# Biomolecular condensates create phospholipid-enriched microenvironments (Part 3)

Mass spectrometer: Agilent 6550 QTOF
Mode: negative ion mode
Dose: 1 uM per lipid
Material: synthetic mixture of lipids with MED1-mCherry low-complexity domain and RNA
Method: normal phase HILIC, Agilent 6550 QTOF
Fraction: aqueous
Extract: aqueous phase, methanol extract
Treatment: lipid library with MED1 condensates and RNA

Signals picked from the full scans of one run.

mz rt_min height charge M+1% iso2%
345.150 2.02 5.2e4 - - -
431.220 2.02 4.6e4 - - -
168.982 2.03 6.2e4 - - -
264.137 2.03 5.9e4 - - -
242.177 2.05 2.0e6 1 14 1
278.153 2.05 6.3e5 1 15 34
228.161 2.05 1.6e5 - - -
344.163 2.05 5.1e4 - - -
279.039 2.13 4.0e4 - - -
691.398 2.17 6.1e4 1 42 40
140.976 2.25 4.0e4 - - -
388.189 2.27 6.8e4 - - -
352.213 2.27 5.7e4 - - -
80.965 2.43 3.7e5 - - -
110.976 2.43 2.0e5 - - -
212.033 2.43 3.8e4 - - -
210.992 2.46 6.5e4 - - -
248.129 2.46 4.7e4 - - -
305.024 2.46 4.6e4 - - -
384.019 2.48 6.0e4 - - -
277.192 2.53 6.9e4 - - -
571.165 2.55 1.4e5 1 32 -
276.137 2.55 1.1e5 1 19 -
127.017 2.55 8.2e4 - - -
382.005 2.55 6.0e4 1 21 -
311.154 2.56 2.8e5 1 18 -
260.142 2.56 6.0e4 - - -
154.019 2.61 4.4e4 - - -
92.928 2.63 1.8e5 - - -
94.925 2.63 1.3e5 - - -
365.222 2.63 4.6e4 - - -
152.003 2.66 5.3e4 - - -
315.041 2.68 2.8e5 1 13 -
340.003 2.68 4.0e4 - - -
343.996 2.69 8.8e5 1 13 3
497.168 2.69 7.3e5 1 28 11
192.052 2.69 3.8e5 - - -
335.048 2.69 2.2e5 1 12 -
91.040 2.69 2.0e5 - - -
519.149 2.69 1.4e5 - - -
447.134 2.69 1.3e5 1 22 -
483.151 2.69 1.3e5 1 27 -
226.039 2.69 9.0e4 - - -
163.025 2.69 6.1e4 - - -
511.183 2.69 6.1e4 - - -
342.005 2.69 5.8e4 - - -
182.980 2.69 5.2e4 - - -
184.008 2.69 5.0e4 - - -
184.996 2.71 2.1e6 1 6 9
403.066 2.71 3.6e5 1 14 -
166.985 2.71 1.9e5 - - -
121.033 2.71 8.6e4 - - -
173.057 2.71 6.9e4 - - -
290.099 2.71 5.6e4 - - -
105.002 2.71 4.0e4 - - -
228.029 2.71 3.8e4 - - -
188.982 2.73 1.8e5 - - -
220.988 2.73 9.3e4 - - -
863.256 2.73 9.3e4 - - -
739.224 2.73 8.4e4 - - -
270.986 2.73 6.1e4 - - -
238.980 2.73 5.7e4 - - -
252.997 2.73 5.5e4 - - -
135.895 2.73 4.1e4 - - -
302.993 2.73 3.9e4 - - -
789.258 2.75 3.0e5 1 37 17
138.985 2.75 1.7e5 - - -
775.241 2.75 5.6e4 - - -
811.239 2.75 5.2e4 - - -
103.004 2.75 4.9e4 - - -
248.081 2.76 3.4e5 2 29 -
241.072 2.76 7.0e4 - - -
89.025 2.78 5.1e4 - - -
605.156 2.79 3.7e5 - - -
417.072 2.81 5.1e4 - - -
130.956 2.83 7.2e4 - - -
326.031 2.84 2.9e5 - - -
234.005 2.84 1.6e5 - - -
190.016 2.86 5.7e4 - - -
424.063 2.89 9.1e4 - - -
213.008 2.91 2.4e5 - - -
402.083 2.93 1.9e6 1 14 6
109.992 2.94 3.1e5 - - -
392.010 2.98 9.4e4 - - -
80.965 2.98 4.7e4 - - -
414.081 2.99 4.0e4 - - -
391.009 3.03 4.3e5 - - -
346.996 3.03 5.8e4 - - -
271.011 3.03 4.2e4 - - -
639.086 3.04 6.2e4 - - -
105.019 3.09 4.9e4 - - -
112.986 3.11 3.1e5 - - -
144.995 3.12 8.0e4 - - -
162.983 3.12 4.6e4 - - -
182.997 3.31 1.1e5 - - -
194.991 3.37 4.6e4 - - -
68.996 3.42 6.4e4 - - -
289.284 3.49 5.0e4 - - -
289.277 3.56 5.2e4 - - -
94.991 3.59 3.6e5 - - -
125.002 3.75 1.4e6 1 2 -
152.987 3.90 3.7e5 - - -
112.938 4.05 2.6e5 - - -
405.027 4.08 5.4e4 - - -
289.281 4.18 5.6e4 - - -
247.094 4.32 9.1e4 - - -
61.988 4.32 4.3e4 - - -
294.091 4.60 6.6e4 - - -
116.929 4.65 1.2e5 - - -
292.087 4.68 4.1e6 1 16 -
145.540 4.68 1.2e5 - - -
289.275 4.68 6.1e4 - - -
273.073 4.71 7.7e4 - - -
145.039 4.86 9.8e5 - - -
123.044 4.89 1.7e5 - - -
152.987 5.54 3.7e5 - - -
292.155 5.54 1.9e5 - - -
112.938 5.77 1.1e5 - - -
289.270 5.80 4.7e4 - - -
138.984 6.07 5.1e4 - - -
170.082 6.07 4.1e4 - - -
289.275 6.17 4.7e4 - - -
241.109 6.33 5.4e4 - - -
606.158 6.90 8.2e4 - - -
389.049 6.95 7.0e4 - - -
289.279 6.95 4.8e4 - - -
335.048 7.14 1.2e6 1 11 2
315.041 7.14 3.4e5 1 13 -
161.021 7.18 2.6e5 - - -
117.030 7.18 4.0e4 - - -
127.077 7.49 4.0e4 - - -
171.067 7.51 3.3e5 1 10 -
919.228 7.58 6.9e4 1 37 -
551.066 7.61 3.9e4 - - -
333.039 7.64 6.0e4 - - -
187.064 7.67 4.7e4 - - -
369.060 7.71 1.7e5 - - -
352.051 7.72 4.1e4 - - -
627.137 7.82 4.1e4 - - -
351.050 7.84 2.1e5 - - -
216.985 7.91 5.2e4 - - -
117.020 7.96 1.1e5 - - -
313.065 8.02 2.1e5 - - -
160.026 8.05 7.0e5 - - -
227.140 8.05 5.2e4 - - -
174.041 8.07 5.0e5 1 8 -
116.035 8.07 4.7e4 - - -
171.067 8.09 4.5e5 1 9 -
127.077 8.10 5.2e4 - - -
133.015 8.20 4.4e6 1 4 1
115.004 8.20 1.8e5 - - -
256.236 8.20 7.1e4 - - -
236.989 8.24 1.7e5 1 11 8
235.992 8.24 4.3e4 - - -
314.967 8.24 4.1e4 - - -
255.233 8.25 4.1e5 - - -
284.268 8.27 6.4e4 - - -
351.220 8.29 6.9e4 - - -
283.264 8.32 3.1e5 - - -
88.988 8.32 2.5e5 - - -
272.089 8.32 2.4e5 - - -
288.950 8.32 7.5e4 - - -
147.030 8.32 5.2e4 - - -
319.115 8.34 2.9e5 1 14 -
176.057 8.34 1.1e5 - - -
370.868 8.35 4.5e4 - - -
190.036 8.38 1.2e6 1 7 1
389.005 8.38 3.3e5 1 13 -
172.025 8.38 4.4e4 - - -
411.031 8.45 4.2e4 - - -
389.051 8.47 2.7e6 1 12 6
117.020 8.47 1.1e5 - - -
288.003 8.47 6.7e4 1 18 -
449.017 8.47 5.0e4 1 24 23
370.054 8.47 4.6e4 - - -
467.027 8.48 6.7e4 1 23 19
216.910 8.52 3.8e4 - - -
174.938 8.53 2.9e6 - - -
176.935 8.53 2.2e5 - - -
175.938 8.53 1.6e5 - - -
98.957 8.53 1.5e5 - - -
196.924 8.53 3.9e4 - - -
194.927 8.55 3.7e5 - - -
196.976 8.55 1.3e5 1 6 6
96.960 8.58 3.8e6 - - -
329.029 8.58 9.6e4 - - -
231.062 8.60 4.7e4 1 13 -
1033.988 8.72 3.5e5 - - -
360.036 8.73 4.1e6 1 10 6
438.012 8.73 1.4e5 1 21 15
420.002 8.73 9.6e4 1 22 16
361.994 8.75 1.7e5 1 23 7
249.025 8.77 2.2e5 1 11 -
187.072 8.77 5.8e4 - - -
284.049 8.77 4.2e4 - - -
262.069 8.78 7.8e6 1 8 2
218.078 8.78 2.7e5 1 8 -
340.045 8.78 9.9e4 1 18 -
322.034 8.78 7.5e4 - - -
144.995 8.78 5.7e4 - - -
525.142 8.78 4.9e4 - - -
251.129 8.78 3.9e4 - - -
241.217 8.81 3.9e4 - - -
141.017 8.85 4.2e4 - - -
233.155 8.87 2.1e5 1 18 -
193.087 8.87 4.5e4 - - -
132.031 8.88 6.2e5 - - -
1034.991 8.88 7.7e4 - - -
203.067 8.90 1.1e5 - - -
60.017 8.90 4.1e4 - - -
227.202 8.93 7.1e4 - - -
252.015 8.93 5.6e4 - - -
132.924 8.93 4.3e4 - - -
239.129 8.95 6.2e4 - - -
155.002 8.96 2.7e5 - - -
131.035 8.96 6.7e4 - - -
99.009 8.96 5.3e4 - - -
224.137 8.96 4.7e4 - - -
59.014 8.98 1.8e6 - - -
356.993 8.98 1.3e5 - - -
269.248 8.98 4.9e4 - - -
352.997 9.00 3.5e5 1 14 58
229.046 9.00 6.7e4 - - -
223.134 9.01 2.9e5 - - -
270.925 9.01 1.0e5 1 12 20
356.002 9.01 5.9e4 - - -
145.041 9.03 4.1e4 - - -
252.915 9.06 3.2e5 - - -
254.912 9.08 4.3e4 - - -
172.998 9.11 2.3e5 2 14 -
173.997 9.11 9.4e4 2 18 -
639.091 9.11 5.0e4 1 28 44
347.004 9.13 1.5e6 1 16 39
368.987 9.13 9.5e4 - - -
350.998 9.13 9.5e4 - - -
695.013 9.13 6.1e4 1 33 85
370.983 9.13 4.1e4 - - -
172.958 9.16 2.2e5 - - -
194.906 9.16 1.4e5 - - -
417.072 9.16 4.5e4 - - -
351.049 9.16 4.4e4 1 26 -
335.048 9.18 5.6e5 1 12 3
315.041 9.18 4.9e5 1 13 -
343.995 9.18 2.0e5 1 17 -
542.950 9.18 8.4e4 1 25 48
340.001 9.20 2.0e5 1 26 13
130.945 9.21 7.9e4 - - -
373.009 9.21 5.8e4 1 23 -
291.084 9.23 5.0e6 - - -
319.115 9.23 6.0e5 1 13 3
310.902 9.23 2.4e5 - - -
243.087 9.23 9.8e4 1 15 -
293.088 9.23 9.5e4 1 11 -
336.898 9.23 5.4e4 1 26 19
277.181 9.23 5.2e4 1 22 -
311.901 9.23 4.8e4 - - -
294.890 9.23 4.7e4 - - -
232.925 9.25 6.2e5 - - -
309.171 9.25 4.7e5 1 19 6
292.892 9.25 2.9e5 - - -
293.176 9.25 1.7e5 1 19 -
292.946 9.25 1.5e5 - - -
246.940 9.25 1.2e5 - - -
157.062 9.25 1.2e5 - - -
116.928 9.25 1.2e5 - - -
170.082 9.25 1.2e5 - - -
233.925 9.25 1.1e5 - - -
174.041 9.25 1.0e5 - - -
234.922 9.25 9.1e4 - - -
185.082 9.25 7.9e4 - - -
370.868 9.25 7.7e4 1 24 22
405.158 9.25 6.1e4 1 24 -
293.891 9.25 5.7e4 - - -
483.135 9.25 5.6e4 1 29 -
344.040 9.25 4.7e4 - - -
331.027 9.25 4.2e4 - - -
312.900 9.25 4.1e4 - - -
323.187 9.26 7.7e4 1 24 33
379.252 9.26 6.2e4 - - -
330.094 9.28 1.2e5 1 15 -
115.921 9.28 1.2e5 - - -
241.144 9.28 1.1e5 - - -
100.934 9.29 5.0e4 - - -
289.115 9.33 7.6e4 - - -
351.998 9.33 6.4e4 - - -
327.081 9.35 1.3e5 - - -
403.067 9.36 7.6e5 1 14 -
383.076 9.38 2.3e5 1 19 -
405.025 9.39 3.7e5 1 25 8
365.064 9.39 5.0e4 - - -
653.108 9.39 4.9e4 - - -
305.101 9.41 2.3e7 1 19 3
273.073 9.41 2.6e5 1 11 -
611.205 9.43 5.1e5 1 24 6
633.187 9.43 1.8e5 1 28 -
191.020 9.43 1.7e5 - - -
589.160 9.48 7.0e4 - - -
261.074 9.54 7.5e6 1 11 2
359.040 9.54 1.8e5 1 16 -
339.049 9.56 7.4e4 - - -
360.999 9.56 5.7e4 - - -
321.038 9.58 4.7e4 - - -
203.067 9.61 5.2e4 - - -
619.171 9.61 4.1e4 - - -
389.050 9.63 1.1e5 - - -
292.892 9.64 9.8e4 - - -
145.039 9.64 9.0e4 - - -
313.065 9.64 5.1e4 - - -
605.157 9.64 4.1e4 - - -
391.010 9.68 4.7e4 - - -
369.060 9.68 4.4e4 - - -
291.085 9.69 7.5e6 1 10 -
604.178 9.74 7.8e4 - - -
312.081 9.76 6.1e4 - - -
388.066 9.78 2.2e5 - - -
290.101 9.79 1.9e7 - - -
581.206 9.79 3.5e5 1 22 -
603.187 9.79 1.8e5 - - -
390.025 9.79 1.3e5 - - -
368.076 9.79 1.0e5 - - -
246.109 9.79 6.3e4 - - -
215.068 9.86 1.5e6 1 9 -
314.994 9.86 5.9e4 - - -
634.126 9.87 4.4e4 - - -
635.114 9.89 4.3e4 - - -
343.020 9.91 9.5e4 - - -
344.005 9.92 1.1e5 1 17 -
157.098 9.94 9.4e4 - - -
201.088 9.94 7.4e4 - - -
307.080 9.96 2.7e6 1 11 2
233.078 9.96 1.2e5 - - -
385.055 9.96 5.9e4 - - -
98.965 9.96 4.5e4 - - -
405.070 9.97 1.6e5 1 14 -
176.942 9.99 1.3e5 - - -
319.114 9.99 1.2e5 - - -
234.922 9.99 5.4e4 - - -
292.892 10.01 1.1e5 - - -
327.081 10.01 5.1e4 - - -
310.902 10.02 7.5e4 - - -
194.906 10.04 8.4e4 - - -
313.065 10.11 8.6e4 - - -
351.050 10.14 1.7e5 1 19 -
369.060 10.14 1.5e5 1 18 -
333.038 10.14 4.3e4 - - -
389.051 10.15 2.6e5 1 14 20
391.009 10.15 2.1e5 1 20 -
238.892 10.26 1.0e5 - - -
605.147 10.29 6.3e5 1 35 20
313.055 10.29 3.0e5 1 24 -
919.209 10.29 7.5e4 1 57 -
315.047 10.30 6.7e4 - - -
293.175 10.34 5.1e4 - - -
145.540 10.39 4.2e4 - - -
115.921 10.40 5.3e4 - - -
241.145 10.40 4.1e4 - - -
117.019 10.42 4.2e4 - - -
333.039 10.42 3.9e4 - - -
935.187 10.50 4.2e4 - - -
329.030 10.52 2.2e5 - - -
951.158 10.55 1.5e5 1 35 -
164.012 10.55 9.4e4 - - -
913.213 10.57 7.1e5 1 36 11
621.121 10.57 4.1e5 1 23 -
291.087 10.59 2.5e7 - - -
293.089 10.72 1.4e6 1 9 -
605.156 10.73 4.1e5 1 23 -
313.065 10.73 4.8e4 - - -
292.088 10.80 8.5e6 - - -
247.094 10.82 1.9e5 - - -
145.039 10.83 6.2e5 - - -
123.044 10.83 1.4e5 - - -
145.541 10.83 8.2e4 - - -
329.031 10.93 2.0e5 - - -
233.079 10.95 5.2e5 1 9 -
215.068 10.95 4.0e5 1 9 -
855.206 10.95 4.7e4 - - -
313.065 10.98 5.1e4 - - -
122.970 11.02 2.3e6 - - -
320.881 11.02 7.9e4 - - -
240.908 11.02 7.6e4 - - -
124.966 11.02 7.4e4 - - -
123.969 11.03 1.2e5 - - -
262.910 11.03 4.4e4 - - -
322.877 11.05 4.2e4 - - -
98.972 11.06 1.5e5 - - -
100.968 11.06 7.8e4 - - -
176.949 11.06 5.7e4 - - -
180.941 11.08 2.0e5 - - -
174.953 11.08 4.0e4 - - -
178.945 11.16 6.3e4 - - -
286.910 11.16 5.2e4 - - -
238.912 11.18 4.7e4 - - -
284.915 11.21 1.2e5 - - -
342.886 11.31 4.0e4 - - -
144.976 11.36 5.6e4 - - -
606.158 11.49 5.0e4 - - -
117.019 11.51 4.4e4 - - -
415.063 11.53 4.8e4 - - -
142.979 11.59 4.2e4 - - -
